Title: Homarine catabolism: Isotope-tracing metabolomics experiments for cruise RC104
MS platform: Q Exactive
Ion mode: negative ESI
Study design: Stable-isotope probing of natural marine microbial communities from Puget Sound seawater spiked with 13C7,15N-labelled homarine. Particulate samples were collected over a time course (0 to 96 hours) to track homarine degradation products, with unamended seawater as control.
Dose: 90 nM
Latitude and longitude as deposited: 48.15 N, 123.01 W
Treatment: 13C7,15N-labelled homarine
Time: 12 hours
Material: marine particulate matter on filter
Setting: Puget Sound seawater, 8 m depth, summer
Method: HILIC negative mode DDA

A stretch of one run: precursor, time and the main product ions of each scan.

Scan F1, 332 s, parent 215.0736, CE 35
high [50-100%]: m/z 215.0736
mid [15-50%]: m/z 66.9648
low [0-15%]: m/z 65.9570 92.0494 93.0527 142.9964 143.9998 144.0081 147.1000 149.1155

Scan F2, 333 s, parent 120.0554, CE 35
high [50-100%]: m/z 120.0556
mid [15-50%]: m/z 61.9871
low [0-15%]: m/z 79.0289 88.0829 96.1293 103.9193

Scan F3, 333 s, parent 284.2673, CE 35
high [50-100%]: m/z 284.2676
low [0-15%]: m/z 51.9497 57.9801 61.9871 91.0494 94.8561 198.9535 224.0233 279.8496

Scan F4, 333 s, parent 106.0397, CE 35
high [50-100%]: m/z 106.0398
low [0-15%]: m/z 52.9801 59.9953 64.0180 65.0133 66.9445 76.0536 84.1205 89.8887 101.0440

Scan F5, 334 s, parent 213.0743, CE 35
high [50-100%]: m/z 213.0780
mid [15-50%]: m/z 64.9690
low [0-15%]: m/z 63.9612 92.0493 93.0527 136.0428 141.0005 142.0041 147.0999 149.1155

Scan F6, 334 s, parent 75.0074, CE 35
high [50-100%]: m/z 75.0075
mid [15-50%]: m/z 59.9661
low [0-15%]: m/z 51.3522 54.5980 61.9833 66.3082 66.4471 70.0370 72.2236

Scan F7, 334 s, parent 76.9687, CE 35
high [50-100%]: m/z 76.9688
low [0-15%]: m/z 59.9661 59.9840

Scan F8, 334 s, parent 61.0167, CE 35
high [50-100%]: m/z 60.9919

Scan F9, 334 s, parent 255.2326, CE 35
high [50-100%]: m/z 255.2328

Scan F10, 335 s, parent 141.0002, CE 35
high [50-100%]: m/z 74.9926
mid [15-50%]: m/z 63.9612 141.0004
low [0-15%]: m/z 97.9247

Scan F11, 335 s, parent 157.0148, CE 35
high [50-100%]: m/z 93.0527 157.0152
mid [15-50%]: m/z 90.9701 92.0493
low [0-15%]: m/z 65.0133 74.9925 78.9722 79.9799 115.0293 130.0399

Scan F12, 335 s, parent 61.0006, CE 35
high [50-100%]: m/z 60.9919

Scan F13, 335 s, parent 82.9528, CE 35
high [50-100%]: m/z 82.9529
low [0-15%]: m/z 66.9580

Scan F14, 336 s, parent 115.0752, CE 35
high [50-100%]: m/z 115.0753
mid [15-50%]: m/z 71.0490
low [0-15%]: m/z 59.0126 71.0127 73.0395 97.9299

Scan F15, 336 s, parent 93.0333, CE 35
high [50-100%]: m/z 93.0333
low [0-15%]: m/z 59.9660 65.0133 65.0384 65.9973 69.0484 73.0103 74.9895 75.9609 76.9688

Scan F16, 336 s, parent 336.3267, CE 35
high [50-100%]: m/z 336.3273
low [0-15%]: m/z 58.0286 61.9871 107.9944 132.0880 213.0961 270.8443 274.8804 318.8874 323.9768

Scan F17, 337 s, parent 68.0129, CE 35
high [50-100%]: m/z 68.0130
mid [15-50%]: m/z 50.0024
low [0-15%]: m/z 65.9974 66.2772

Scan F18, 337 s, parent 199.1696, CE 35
high [50-100%]: m/z 199.1696
low [0-15%]: m/z 61.9870 66.0085 81.0387 180.9434

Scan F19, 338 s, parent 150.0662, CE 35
high [50-100%]: m/z 67.0289 108.0556 109.0397 150.0664
mid [15-50%]: m/z 58.9275 79.9561 91.0289 103.9189 107.0344 117.0788

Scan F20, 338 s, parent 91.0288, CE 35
high [50-100%]: m/z 91.0289
mid [15-50%]: m/z 50.0024 74.9896
low [0-15%]: m/z 55.9399 56.9356 59.0126 59.9661 64.0180 68.9919 75.9610

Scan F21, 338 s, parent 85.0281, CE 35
high [50-100%]: m/z 85.0283
mid [15-50%]: m/z 68.9551
low [0-15%]: m/z 69.9045 80.0259

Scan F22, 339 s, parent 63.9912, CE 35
high [50-100%]: m/z 63.9914
low [0-15%]: m/z 63.9612

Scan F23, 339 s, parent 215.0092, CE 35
high [50-100%]: m/z 215.0094
mid [15-50%]: m/z 65.9570 66.9649 149.1156
low [0-15%]: m/z 93.0527 138.0386 142.9964 143.9998 144.0080 147.0999

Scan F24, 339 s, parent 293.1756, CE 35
high [50-100%]: m/z 221.1543 236.1051
mid [15-50%]: m/z 61.9871 146.9650 220.1464 293.1774
low [0-15%]: m/z 71.0126 79.9561 192.1150 194.1625

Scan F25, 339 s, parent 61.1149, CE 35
high [50-100%]: m/z 60.9919

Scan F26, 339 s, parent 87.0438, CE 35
high [50-100%]: m/z 87.0439
low [0-15%]: m/z 53.0168 74.0193 80.8702

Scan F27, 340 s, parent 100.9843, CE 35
high [50-100%]: m/z 56.9945
mid [15-50%]: m/z 58.0286 60.9919 61.9871 68.9828 74.9925

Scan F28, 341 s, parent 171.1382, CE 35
high [50-100%]: m/z 171.1382
mid [15-50%]: m/z 96.9589
low [0-15%]: m/z 65.0133 89.0133 105.0447 127.0754 127.1119 130.0403 144.0559 153.0907

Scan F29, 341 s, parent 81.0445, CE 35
high [50-100%]: m/z 81.0446
mid [15-50%]: m/z 65.0133
low [0-15%]: m/z 64.0180

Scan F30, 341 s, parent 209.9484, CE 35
high [50-100%]: m/z 61.9871
mid [15-50%]: m/z 209.9485
low [0-15%]: m/z 141.0005 156.0116

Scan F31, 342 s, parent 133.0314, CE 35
high [50-100%]: m/z 93.0001 133.0315
mid [15-50%]: m/z 65.0133 74.9895 91.0290 106.0399
low [0-15%]: m/z 52.9415 78.9051 79.0045 107.8812

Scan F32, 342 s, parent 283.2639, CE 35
high [50-100%]: m/z 283.2641

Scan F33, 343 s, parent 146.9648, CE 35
high [50-100%]: m/z 61.9871

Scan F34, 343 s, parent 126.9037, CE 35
high [50-100%]: m/z 126.9039

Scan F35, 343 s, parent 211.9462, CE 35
high [50-100%]: m/z 64.9690 148.1122
mid [15-50%]: m/z 63.9612 92.0493 136.0427 141.0005 146.0966 156.0116
low [0-15%]: m/z 93.0333 134.0271

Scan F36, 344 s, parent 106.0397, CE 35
high [50-100%]: m/z 106.0398
mid [15-50%]: m/z 65.0133
low [0-15%]: m/z 59.9953 64.0180 66.9547 93.9804

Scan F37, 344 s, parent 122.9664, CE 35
high [50-100%]: m/z 81.0446
mid [15-50%]: m/z 56.9945 59.9840 64.0181 65.0133 72.0745 72.0767 82.0285 82.0396 96.0442

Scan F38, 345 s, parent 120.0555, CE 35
high [50-100%]: m/z 120.0555
mid [15-50%]: m/z 61.9871
low [0-15%]: m/z 78.8818 79.0423 84.9494 98.9652 103.9183

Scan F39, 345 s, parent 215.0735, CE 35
high [50-100%]: m/z 215.0736
mid [15-50%]: m/z 66.9648
low [0-15%]: m/z 65.9570 93.0526 138.0384 142.9965 143.9998 144.0081 147.0999 149.1155

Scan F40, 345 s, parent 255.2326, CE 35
high [50-100%]: m/z 255.2328

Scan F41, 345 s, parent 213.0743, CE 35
high [50-100%]: m/z 213.0780
mid [15-50%]: m/z 64.9690
low [0-15%]: m/z 63.9612 92.0493 93.0527 136.0428 141.0006 142.0041 147.0999 149.1155

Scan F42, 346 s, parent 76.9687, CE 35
high [50-100%]: m/z 76.9688
low [0-15%]: m/z 59.9661 59.9841

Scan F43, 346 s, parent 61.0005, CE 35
high [50-100%]: m/z 60.9919

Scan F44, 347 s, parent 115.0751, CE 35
high [50-100%]: m/z 115.0753
low [0-15%]: m/z 59.0126 71.0126 71.0490 97.9300 112.0721

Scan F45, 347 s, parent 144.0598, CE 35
high [50-100%]: m/z 99.9244
mid [15-50%]: m/z 66.0732 68.8939 68.9286 68.9314 68.9948 71.9414 72.0695 99.0668

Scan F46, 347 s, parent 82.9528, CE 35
high [50-100%]: m/z 82.9529
low [0-15%]: m/z 66.9580

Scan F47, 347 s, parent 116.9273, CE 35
high [50-100%]: m/z 116.9274
mid [15-50%]: m/z 99.9246
low [0-15%]: m/z 52.8950 57.0334 58.0127 71.0490 73.0283 90.0085

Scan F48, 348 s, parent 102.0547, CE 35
high [50-100%]: m/z 61.9871 73.0283 102.0548
low [0-15%]: m/z 76.9722

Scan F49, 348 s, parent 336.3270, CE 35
high [50-100%]: m/z 336.3273
low [0-15%]: m/z 58.0286 76.0382 90.8653 221.2365 267.8310 274.8805 319.1573

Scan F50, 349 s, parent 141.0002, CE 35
high [50-100%]: m/z 74.9925
mid [15-50%]: m/z 63.9612 141.0005
low [0-15%]: m/z 61.0147 72.0736 93.0334 104.1101 116.9845

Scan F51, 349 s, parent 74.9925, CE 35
high [50-100%]: m/z 74.9925
low [0-15%]: m/z 55.0833 59.9661 60.0486 61.2032 61.8313 63.6804 69.1198

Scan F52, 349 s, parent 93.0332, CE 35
high [50-100%]: m/z 93.0333
low [0-15%]: m/z 63.9612 65.0132 65.0384 65.9973 66.0166 73.0102 74.9894 76.9687

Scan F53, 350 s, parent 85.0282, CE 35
high [50-100%]: m/z 85.0282
mid [15-50%]: m/z 68.9550
low [0-15%]: m/z 61.0718 69.0640 69.0763 79.0265

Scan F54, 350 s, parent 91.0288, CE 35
high [50-100%]: m/z 74.9895 91.0289
mid [15-50%]: m/z 50.0024
low [0-15%]: m/z 59.0126 59.9660 64.0181 68.9142 69.0763 75.9609 87.9403

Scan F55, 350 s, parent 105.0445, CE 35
high [50-100%]: m/z 105.0446
mid [15-50%]: m/z 64.0181
low [0-15%]: m/z 65.0133 79.8751 87.9242

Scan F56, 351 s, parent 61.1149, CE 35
high [50-100%]: m/z 60.9919

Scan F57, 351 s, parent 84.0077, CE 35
high [50-100%]: m/z 57.0334 79.0020

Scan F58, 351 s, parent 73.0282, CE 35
high [50-100%]: m/z 73.0283
low [0-15%]: m/z 52.5808 66.0608 66.1010 66.6911 69.0458 69.7742

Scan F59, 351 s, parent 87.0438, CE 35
high [50-100%]: m/z 87.0439
low [0-15%]: m/z 55.2144 83.3207

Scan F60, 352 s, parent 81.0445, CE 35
high [50-100%]: m/z 81.0446
mid [15-50%]: m/z 65.0133
low [0-15%]: m/z 64.0180

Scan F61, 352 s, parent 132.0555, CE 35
high [50-100%]: m/z 67.0289 91.0289 132.0556
mid [15-50%]: m/z 81.0446 105.0446
low [0-15%]: m/z 64.0180 65.0132 72.0828 93.0000 100.9154

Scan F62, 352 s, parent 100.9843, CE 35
high [50-100%]: m/z 56.9946 60.9919
mid [15-50%]: m/z 58.0286 65.9863 74.9925 80.0435 84.9501

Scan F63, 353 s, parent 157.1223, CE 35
high [50-100%]: m/z 93.0527 157.1225
mid [15-50%]: m/z 90.9701 92.0493 130.0399
low [0-15%]: m/z 65.0132 74.9925 78.9721 79.9800 115.0289

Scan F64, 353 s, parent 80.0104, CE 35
high [50-100%]: m/z 50.2024 53.7163 58.6435 58.7467 62.6500 66.2153 66.2281 66.3302 67.4552 69.2906

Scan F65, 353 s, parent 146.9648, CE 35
high [50-100%]: m/z 61.9871

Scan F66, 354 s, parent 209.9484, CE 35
high [50-100%]: m/z 61.9871 209.9486
low [0-15%]: m/z 63.9612 64.9690 141.0005 156.0116

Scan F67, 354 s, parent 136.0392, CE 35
high [50-100%]: m/z 56.0000 63.9611 66.0540 74.9285 79.8799 118.1149

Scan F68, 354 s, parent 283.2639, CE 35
high [50-100%]: m/z 283.2641

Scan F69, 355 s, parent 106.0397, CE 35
high [50-100%]: m/z 106.0398
low [0-15%]: m/z 59.9953 60.9106 64.0180 65.0133 79.0288 96.0885

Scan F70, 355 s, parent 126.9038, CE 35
high [50-100%]: m/z 126.9039
low [0-15%]: m/z 69.0959 78.8716 95.9695

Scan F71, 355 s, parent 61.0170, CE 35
high [50-100%]: m/z 60.9919

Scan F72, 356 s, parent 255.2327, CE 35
high [50-100%]: m/z 255.2328

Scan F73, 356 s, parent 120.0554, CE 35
high [50-100%]: m/z 120.0556
mid [15-50%]: m/z 61.9871
low [0-15%]: m/z 72.0945 79.0289 103.9191

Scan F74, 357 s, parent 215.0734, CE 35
high [50-100%]: m/z 215.0735
mid [15-50%]: m/z 66.9648
low [0-15%]: m/z 65.9570 92.0493 93.0526 142.9964 143.9998 144.0079 147.0998 149.1155

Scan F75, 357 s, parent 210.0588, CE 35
high [50-100%]: m/z 61.9871
mid [15-50%]: m/z 141.0005 156.0116 210.0589
low [0-15%]: m/z 63.9612 64.9690 92.0492

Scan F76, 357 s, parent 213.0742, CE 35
high [50-100%]: m/z 213.0780
mid [15-50%]: m/z 64.9690
low [0-15%]: m/z 63.9612 92.0493 93.0527 136.0428 141.0005 142.0041 147.0998 149.1155

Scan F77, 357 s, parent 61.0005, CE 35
high [50-100%]: m/z 60.9919

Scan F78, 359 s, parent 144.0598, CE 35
high [50-100%]: m/z 99.9246
mid [15-50%]: m/z 65.9973 69.0551 69.0752 69.0994 72.1011 91.0224 99.0665 105.8651 113.0402

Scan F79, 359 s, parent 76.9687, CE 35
high [50-100%]: m/z 76.9688
low [0-15%]: m/z 59.9661 59.9841

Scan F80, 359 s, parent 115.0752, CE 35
high [50-100%]: m/z 115.0753
low [0-15%]: m/z 59.0127 71.0127 71.0490 73.0395 74.9925 78.9584 97.9302

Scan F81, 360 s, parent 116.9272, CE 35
high [50-100%]: m/z 116.9274
mid [15-50%]: m/z 99.9245
low [0-15%]: m/z 57.0333 66.0074 71.0490 73.0283 90.0084

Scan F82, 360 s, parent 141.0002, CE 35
high [50-100%]: m/z 74.9926
mid [15-50%]: m/z 63.9611 141.0007
low [0-15%]: m/z 64.9339 87.0070 111.9982

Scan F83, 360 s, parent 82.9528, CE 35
high [50-100%]: m/z 82.9529
low [0-15%]: m/z 66.9580

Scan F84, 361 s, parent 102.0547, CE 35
high [50-100%]: m/z 61.9872 73.0283 102.0549
low [0-15%]: m/z 66.0986 78.8810

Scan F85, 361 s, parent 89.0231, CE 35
high [50-100%]: m/z 89.0232
low [0-15%]: m/z 59.0127 71.0126

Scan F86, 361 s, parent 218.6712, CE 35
high [50-100%]: m/z 83.0490 127.9634 145.0491
mid [15-50%]: m/z 113.8783 158.2055

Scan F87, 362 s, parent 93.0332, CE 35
high [50-100%]: m/z 93.0334
low [0-15%]: m/z 65.0133 65.0385 65.9973 67.9342 73.0103 74.9896 78.9465

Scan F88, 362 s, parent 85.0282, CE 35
high [50-100%]: m/z 85.0282
mid [15-50%]: m/z 68.9550

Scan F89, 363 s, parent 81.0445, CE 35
high [50-100%]: m/z 81.0446
mid [15-50%]: m/z 65.0133
low [0-15%]: m/z 64.0180

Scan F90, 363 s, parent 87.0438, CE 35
high [50-100%]: m/z 87.0439
low [0-15%]: m/z 61.1854 67.4099 69.2328 69.5447 72.1937 72.2828 74.3022 75.5913 83.2232

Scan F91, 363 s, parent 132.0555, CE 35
high [50-100%]: m/z 67.0289 91.0289 132.0557
mid [15-50%]: m/z 65.0133 77.0134 81.0446 93.0002 105.0447
low [0-15%]: m/z 64.0181 89.0156

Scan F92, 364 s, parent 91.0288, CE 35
high [50-100%]: m/z 74.9895 91.0289
mid [15-50%]: m/z 50.0024 59.0126
low [0-15%]: m/z 59.9661 64.0180 72.9918 75.9609

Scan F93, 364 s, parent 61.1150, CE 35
high [50-100%]: m/z 60.9919

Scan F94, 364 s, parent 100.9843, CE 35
high [50-100%]: m/z 56.9945
mid [15-50%]: m/z 58.0286 60.9919 74.9924 78.8878
low [0-15%]: m/z 61.9775

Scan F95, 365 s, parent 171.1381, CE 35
high [50-100%]: m/z 79.9561 171.1382
mid [15-50%]: m/z 96.9589 144.0556
low [0-15%]: m/z 65.0132 89.0131 105.0445 123.8318 127.0752 127.1119

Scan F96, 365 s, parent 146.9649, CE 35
high [50-100%]: m/z 61.9871

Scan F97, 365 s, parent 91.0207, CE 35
high [50-100%]: m/z 74.9895
mid [15-50%]: m/z 50.0024 59.0126 59.9661 75.9610 91.0209
low [0-15%]: m/z 61.0304 64.0181

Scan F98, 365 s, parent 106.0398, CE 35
high [50-100%]: m/z 106.0398
mid [15-50%]: m/z 65.0133
low [0-15%]: m/z 59.9953 60.9622 64.0180 76.0271 79.0289

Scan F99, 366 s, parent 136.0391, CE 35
high [50-100%]: m/z 63.9612 65.0133 126.9761 136.0394

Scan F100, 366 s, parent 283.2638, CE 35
high [50-100%]: m/z 283.2641
